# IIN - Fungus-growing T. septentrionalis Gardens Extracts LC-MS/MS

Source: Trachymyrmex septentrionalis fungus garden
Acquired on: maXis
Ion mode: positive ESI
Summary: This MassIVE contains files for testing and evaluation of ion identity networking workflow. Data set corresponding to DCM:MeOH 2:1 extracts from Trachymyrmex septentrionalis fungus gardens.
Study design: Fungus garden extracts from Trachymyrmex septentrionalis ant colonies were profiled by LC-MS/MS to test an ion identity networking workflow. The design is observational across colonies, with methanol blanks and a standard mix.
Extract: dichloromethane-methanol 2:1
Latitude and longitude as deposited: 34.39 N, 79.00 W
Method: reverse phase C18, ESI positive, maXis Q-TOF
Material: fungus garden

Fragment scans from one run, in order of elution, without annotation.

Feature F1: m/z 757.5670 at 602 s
515.393 ... 7% / 515.419 ... 6% / 516.372 ... 5% / 544.337 ... 5% / 645.409 ... 5% / 645.448 ... 7% / 691.515 ... 7% / 699.598 ... 5% / 755.538 ... 6% / 757.576 ... 100%

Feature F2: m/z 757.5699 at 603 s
319.118 ... 5% / 431.239 ... 12% / 432.255 ... 5% / 515.374 ... 6% / 516.376 ... 6% / 645.398 ... 6% / 645.450 ... 13% / 646.442 ... 9% / 755.518 ... 6% / 757.563 ... 100%

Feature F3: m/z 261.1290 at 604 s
102.963 ... 7% / 134.974 ... 13% / 187.110 ... 10% / 192.105 ... 11% / 199.095 ... 11% / 200.998 ... 9% / 211.885 ... 7% / 228.896 ... 8% / 259.141 ... 7% / 261.130 ... 100%

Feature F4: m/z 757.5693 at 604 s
388.248 ... 4% / 431.251 ... 4% / 432.233 ... 4% / 515.384 ... 5% / 516.389 ... 5% / 544.361 ... 7% / 645.441 ... 11% / 691.520 ... 6% / 755.512 ... 6% / 757.567 ... 100%

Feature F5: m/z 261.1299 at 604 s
135.966 ... 16% / 147.076 ... 16% / 160.117 ... 32% / 162.004 ... 13% / 192.876 ... 11% / 193.127 ... 12% / 202.853 ... 13% / 204.056 ... 15% / 220.866 ... 13% / 261.130 ... 100%

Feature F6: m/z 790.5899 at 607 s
279.065 ... 86% / 678.439 ... 79% / 678.479 ... 70% / 679.451 ... 81% / 785.989 ... 67% / 786.574 ... 100% / 787.488 ... 90% / 787.580 ... 96% / 788.594 ... 87% / 788.639 ... 72%

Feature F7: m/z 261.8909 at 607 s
125.059 ... 55% / 125.954 ... 66% / 161.931 ... 59% / 171.015 ... 63% / 192.868 ... 100% / 200.062 ... 86% / 230.885 ... 41% / 233.896 ... 47% / 245.872 ... 51% / 260.173 ... 66%

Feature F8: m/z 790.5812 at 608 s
408.184 ... 24% / 548.384 ... 44% / 548.486 ... 28% / 678.422 ... 46% / 678.554 ... 31% / 679.429 ... 26% / 787.556 ... 28% / 787.648 ... 33% / 788.588 ... 28% / 790.579 ... 100%

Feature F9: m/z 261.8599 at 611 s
119.922 ... 80% / 164.078 ... 66% / 202.821 ... 87% / 215.846 ... 89% / 215.901 ... 74% / 217.896 ... 56% / 220.848 ... 95% / 243.912 ... 100% / 256.861 ... 66% / 260.116 ... 66%

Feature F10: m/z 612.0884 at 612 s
149.042 ... 32% / 239.062 ... 44% / 240.057 ... 30% / 266.953 ... 64% / 281.011 ... 37% / 284.962 ... 36% / 299.022 ... 55% / 355.024 ... 100% / 355.075 ... 36% / 357.018 ... 54%

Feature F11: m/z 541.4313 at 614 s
153.121 ... 14% / 155.142 ... 15% / 179.990 ... 14% / 217.087 ... 15% / 282.275 ... 16% / 364.072 ... 14% / 401.280 ... 79% / 429.946 ... 17% / 539.249 ... 14% / 541.434 ... 100%

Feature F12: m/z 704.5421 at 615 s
245.108 ... 38% / 276.157 ... 34% / 286.140 ... 72% / 304.143 ... 64% / 322.157 ... 98% / 350.153 ... 100% / 434.274 ... 69% / 462.274 ... 88% / 592.405 ... 44% / 704.552 ... 40%

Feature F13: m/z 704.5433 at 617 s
190.118 ... 32% / 286.134 ... 85% / 304.154 ... 83% / 322.155 ... 79% / 350.151 ... 100% / 351.182 ... 28% / 434.279 ... 75% / 435.291 ... 46% / 462.282 ... 45% / 463.282 ... 44%

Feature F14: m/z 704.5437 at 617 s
190.131 ... 49% / 245.121 ... 47% / 286.142 ... 69% / 286.168 ... 70% / 304.143 ... 57% / 304.184 ... 34% / 322.165 ... 100% / 350.158 ... 83% / 434.298 ... 43% / 462.242 ... 35%

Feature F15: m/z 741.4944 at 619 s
153.052 ... 50% / 198.964 ... 79% / 279.146 ... 49% / 345.032 ... 45% / 367.043 ... 74% / 372.190 ... 44% / 516.995 ... 48% / 739.413 ... 100% / 739.469 ... 57% / 739.540 ... 55%

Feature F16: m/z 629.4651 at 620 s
158.968 ... 51% / 285.002 ... 62% / 306.015 ... 63% / 324.943 ... 67% / 381.214 ... 52% / 388.010 ... 58% / 422.245 ... 66% / 563.465 ... 100% / 564.457 ... 89% / 627.500 ... 61%

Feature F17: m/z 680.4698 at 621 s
439.199 ... 21% / 495.260 ... 100% / 496.245 ... 26% / 496.278 ... 18% / 551.272 ... 29% / 551.329 ... 69% / 552.320 ... 27% / 607.392 ... 61% / 608.402 ... 21% / 663.467 ... 24%

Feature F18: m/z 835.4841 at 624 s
126.104 ... 6% / 171.141 ... 7% / 173.077 ... 100% / 174.079 ... 7% / 341.007 ... 7% / 355.056 ... 10% / 371.104 ... 7% / 685.425 ... 32% / 686.444 ... 8% / 755.300 ... 7%

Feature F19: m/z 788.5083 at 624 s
123.109 ... 25% / 124.080 ... 100% / 124.118 ... 36% / 125.064 ... 43% / 125.086 ... 31% / 125.115 ... 17% / 495.242 ... 27% / 551.336 ... 26% / 551.370 ... 19% / 663.457 ... 32%

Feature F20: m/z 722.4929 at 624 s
495.247 ... 11% / 496.253 ... 4% / 551.310 ... 10% / 552.316 ... 8% / 607.384 ... 11% / 608.376 ... 6% / 663.459 ... 5% / 685.422 ... 100% / 686.433 ... 6% / 719.412 ... 7%

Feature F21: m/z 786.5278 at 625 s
123.091 ... 13% / 124.085 ... 100% / 125.086 ... 39% / 495.279 ... 21% / 496.265 ... 13% / 551.308 ... 17% / 551.351 ... 14% / 607.384 ... 15% / 607.429 ... 17% / 783.851 ... 14%

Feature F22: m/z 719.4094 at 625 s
195.006 ... 57% / 196.010 ... 16% / 439.195 ... 19% / 495.261 ... 93% / 496.275 ... 41% / 551.328 ... 100% / 552.312 ... 25% / 607.396 ... 82% / 608.428 ... 20% / 663.451 ... 41%

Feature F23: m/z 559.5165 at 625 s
131.974 ... 90% / 240.897 ... 100% / 244.989 ... 73% / 265.963 ... 68% / 267.274 ... 72% / 368.232 ... 100% / 395.859 ... 87% / 478.251 ... 93% / 519.429 ... 65% / 556.661 ... 85%

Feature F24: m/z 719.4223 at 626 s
195.002 ... 36% / 495.259 ... 37% / 523.475 ... 15% / 551.328 ... 52% / 552.322 ... 16% / 607.405 ... 15% / 608.383 ... 11% / 663.444 ... 34% / 717.450 ... 10% / 719.415 ... 100%

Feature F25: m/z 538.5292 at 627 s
254.242 ... 2% / 281.293 ... 14% / 282.279 ... 100% / 283.280 ... 24% / 299.313 ... 12% / 300.310 ... 2% / 310.307 ... 5% / 318.808 ... 2% / 336.817 ... 2%

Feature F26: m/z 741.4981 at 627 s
206.045 ... 82% / 371.171 ... 70% / 406.104 ... 80% / 415.223 ... 70% / 593.393 ... 78% / 595.390 ... 72% / 625.346 ... 71% / 685.412 ... 100% / 739.457 ... 86% / 739.482 ... 88%

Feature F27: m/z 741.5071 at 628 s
115.963 ... 82% / 198.989 ... 100% / 260.230 ... 78% / 475.330 ... 90% / 580.617 ... 75% / 594.520 ... 71% / 615.333 ... 79% / 697.435 ... 71% / 737.604 ... 70% / 739.445 ... 97%

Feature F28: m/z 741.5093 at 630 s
163.038 ... 5% / 198.975 ... 10% / 204.044 ... 4% / 273.093 ... 3% / 571.299 ... 5% / 604.982 ... 4% / 686.464 ... 4% / 687.127 ... 5% / 739.448 ... 9% / 741.510 ... 100%

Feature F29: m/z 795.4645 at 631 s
97.114 ... 55% / 101.065 ... 100% / 159.032 ... 55% / 218.979 ... 60% / 365.004 ... 59% / 450.975 ... 55% / 505.275 ... 60% / 739.482 ... 64% / 753.456 ... 57% / 774.506 ... 73%

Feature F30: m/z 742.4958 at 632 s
170.105 ... 70% / 198.971 ... 100% / 243.206 ... 44% / 299.266 ... 51% / 371.216 ... 54% / 391.286 ... 79% / 392.278 ... 68% / 454.309 ... 47% / 674.472 ... 52% / 739.444 ... 57%

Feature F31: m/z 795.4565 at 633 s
164.931 ... 12% / 172.988 ... 12% / 226.166 ... 11% / 268.934 ... 11% / 308.138 ... 19% / 345.235 ... 10% / 689.455 ... 12% / 793.483 ... 18% / 793.516 ... 15% / 795.456 ... 100%

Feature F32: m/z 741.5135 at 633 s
140.095 ... 69% / 198.969 ... 100% / 215.042 ... 64% / 226.944 ... 54% / 321.114 ... 63% / 395.144 ... 67% / 411.335 ... 59% / 577.129 ... 71% / 607.021 ... 57% / 739.443 ... 93%

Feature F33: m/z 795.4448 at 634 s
277.098 ... 11% / 402.047 ... 15% / 445.026 ... 14% / 593.426 ... 12% / 710.902 ... 13% / 739.480 ... 11% / 739.509 ... 15% / 755.512 ... 11% / 793.497 ... 24% / 795.448 ... 100%

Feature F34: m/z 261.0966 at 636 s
116.957 ... 61% / 175.965 ... 62% / 184.095 ... 88% / 188.047 ... 78% / 190.125 ... 100% / 193.861 ... 55% / 203.123 ... 88% / 220.900 ... 63% / 233.875 ... 93% / 244.162 ... 77%

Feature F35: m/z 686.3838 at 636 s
167.986 ... 100% / 256.081 ... 66% / 379.818 ... 75% / 442.847 ... 70% / 447.259 ... 65% / 482.889 ... 63% / 509.095 ... 64% / 616.466 ... 64% / 645.004 ... 70% / 684.412 ... 72%

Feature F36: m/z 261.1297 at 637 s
144.972 ... 9% / 172.995 ... 10% / 183.091 ... 9% / 186.046 ... 9% / 187.100 ... 4% / 193.873 ... 8% / 216.151 ... 11% / 243.876 ... 7% / 261.126 ... 100%

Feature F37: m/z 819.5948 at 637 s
255.165 ... 8% / 481.203 ... 10% / 504.876 ... 8% / 685.412 ... 10% / 705.468 ... 11% / 784.513 ... 8% / 816.561 ... 9% / 817.228 ... 7% / 817.579 ... 30% / 819.599 ... 100%

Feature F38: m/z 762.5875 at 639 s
101.068 ... 10% / 138.949 ... 11% / 216.926 ... 10% / 336.205 ... 15% / 383.211 ... 17% / 448.351 ... 17% / 494.339 ... 21% / 538.327 ... 23% / 650.504 ... 11% / 762.586 ... 100%

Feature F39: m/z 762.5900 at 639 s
288.129 ... 84% / 346.270 ... 61% / 409.211 ... 48% / 426.182 ... 49% / 494.347 ... 100% / 576.405 ... 76% / 583.028 ... 50% / 606.466 ... 77% / 650.466 ... 82% / 665.582 ... 52%

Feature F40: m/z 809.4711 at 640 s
140.974 ... 10% / 148.995 ... 9% / 211.013 ... 14% / 234.969 ... 9% / 251.154 ... 11% / 312.283 ... 8% / 375.041 ... 8% / 639.446 ... 9% / 806.562 ... 9% / 809.476 ... 100%

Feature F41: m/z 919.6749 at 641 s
158.952 ... 17% / 226.952 ... 15% / 311.106 ... 28% / 324.146 ... 20% / 579.176 ... 22% / 637.147 ... 17% / 806.475 ... 18% / 816.001 ... 20% / 915.664 ... 23% / 919.682 ... 100%

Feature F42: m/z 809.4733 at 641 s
217.117 ... 16% / 321.147 ... 15% / 418.980 ... 16% / 570.400 ... 18% / 660.321 ... 19% / 686.779 ... 19% / 739.453 ... 23% / 784.520 ... 17% / 805.538 ... 15% / 809.485 ... 100%

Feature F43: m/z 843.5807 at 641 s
115.955 ... 21% / 133.971 ... 19% / 226.955 ... 32% / 284.255 ... 27% / 314.072 ... 20% / 471.030 ... 19% / 741.971 ... 20% / 822.532 ... 22% / 841.600 ... 20% / 843.576 ... 100%

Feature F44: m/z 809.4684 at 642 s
190.016 ... 10% / 309.011 ... 6% / 411.127 ... 8% / 417.064 ... 7% / 418.165 ... 7% / 470.301 ... 6% / 739.456 ... 8% / 772.785 ... 7% / 807.012 ... 7% / 809.462 ... 100%

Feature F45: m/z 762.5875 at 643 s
128.025 ... 9% / 216.146 ... 16% / 316.122 ... 11% / 352.120 ... 9% / 494.357 ... 11% / 538.349 ... 15% / 606.466 ... 22% / 650.455 ... 22% / 652.486 ... 12% / 762.593 ... 100%

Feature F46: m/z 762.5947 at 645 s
238.075 ... 12% / 341.041 ... 12% / 474.286 ... 11% / 606.391 ... 17% / 636.590 ... 10% / 651.449 ... 10% / 651.491 ... 18% / 758.825 ... 12% / 759.424 ... 12% / 762.588 ... 100%

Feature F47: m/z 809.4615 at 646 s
181.944 ... 100% / 220.057 ... 72% / 271.132 ... 54% / 362.968 ... 71% / 447.104 ... 54% / 593.055 ... 65% / 631.325 ... 63% / 641.005 ... 58% / 742.948 ... 56% / 743.522 ... 57%

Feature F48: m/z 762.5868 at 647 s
260.165 ... 32% / 334.119 ... 47% / 347.288 ... 27% / 362.203 ... 35% / 418.262 ... 32% / 464.263 ... 28% / 465.234 ... 31% / 492.294 ... 34% / 538.329 ... 43% / 650.441 ... 100%

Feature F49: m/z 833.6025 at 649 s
221.088 ... 29% / 239.098 ... 14% / 257.093 ... 15% / 267.068 ... 23% / 285.097 ... 14% / 299.059 ... 16% / 300.074 ... 18% / 787.506 ... 18% / 831.629 ... 60% / 833.603 ... 100%

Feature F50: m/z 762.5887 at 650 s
306.129 ... 14% / 418.255 ... 17% / 606.479 ... 20% / 650.409 ... 25% / 650.502 ... 26% / 650.612 ... 17% / 651.445 ... 13% / 652.486 ... 21% / 759.644 ... 15% / 762.589 ... 100%

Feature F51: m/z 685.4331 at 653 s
157.108 ... 14% / 161.024 ... 14% / 167.990 ... 15% / 239.092 ... 26% / 343.008 ... 14% / 352.179 ... 14% / 505.340 ... 18% / 519.035 ... 16% / 683.442 ... 16% / 685.431 ... 100%

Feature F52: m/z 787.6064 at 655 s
129.984 ... 7% / 218.103 ... 7% / 242.046 ... 6% / 311.181 ... 6% / 584.475 ... 7% / 685.455 ... 6% / 770.019 ... 6% / 785.649 ... 6% / 786.040 ... 9% / 787.607 ... 100%

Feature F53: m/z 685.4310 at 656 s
190.939 ... 12% / 225.073 ... 11% / 248.169 ... 16% / 295.143 ... 17% / 323.136 ... 13% / 340.997 ... 11% / 619.496 ... 11% / 682.553 ... 15% / 683.484 ... 15% / 685.428 ... 100%

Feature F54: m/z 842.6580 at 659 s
219.183 ... 14% / 233.084 ... 14% / 299.054 ... 14% / 304.986 ... 13% / 387.007 ... 20% / 617.392 ... 14% / 730.518 ... 23% / 758.488 ... 13% / 840.638 ... 49% / 842.655 ... 100%

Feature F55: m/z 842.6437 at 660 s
178.132 ... 9% / 195.005 ... 9% / 217.102 ... 10% / 238.042 ... 8% / 261.071 ... 8% / 565.259 ... 8% / 728.557 ... 8% / 733.494 ... 12% / 840.624 ... 21% / 842.656 ... 100%

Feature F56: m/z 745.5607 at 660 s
121.955 ... 10% / 201.055 ... 9% / 410.185 ... 10% / 633.439 ... 20% / 634.438 ... 10% / 685.599 ... 13% / 742.490 ... 12% / 743.474 ... 9% / 743.581 ... 29% / 745.560 ... 100%

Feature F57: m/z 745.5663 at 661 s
186.995 ... 3% / 472.295 ... 4% / 505.136 ... 4% / 633.439 ... 34% / 634.447 ... 7% / 635.431 ... 8% / 636.450 ... 4% / 725.156 ... 4% / 743.578 ... 8% / 745.561 ... 100%

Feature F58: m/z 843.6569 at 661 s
261.071 ... 26% / 417.314 ... 21% / 607.037 ... 20% / 618.389 ... 27% / 639.122 ... 22% / 730.552 ... 26% / 734.619 ... 25% / 841.580 ... 31% / 841.629 ... 21% / 843.656 ... 100%

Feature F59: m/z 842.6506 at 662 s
245.105 ... 7% / 310.880 ... 6% / 320.067 ... 7% / 532.188 ... 5% / 727.437 ... 6% / 730.520 ... 6% / 731.537 ... 5% / 732.812 ... 6% / 840.636 ... 17% / 842.652 ... 100%

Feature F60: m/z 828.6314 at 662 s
194.143 ... 9% / 207.132 ... 11% / 268.192 ... 10% / 378.271 ... 11% / 391.283 ... 66% / 392.265 ... 15% / 575.414 ... 17% / 824.481 ... 18% / 825.513 ... 14% / 828.629 ... 100%
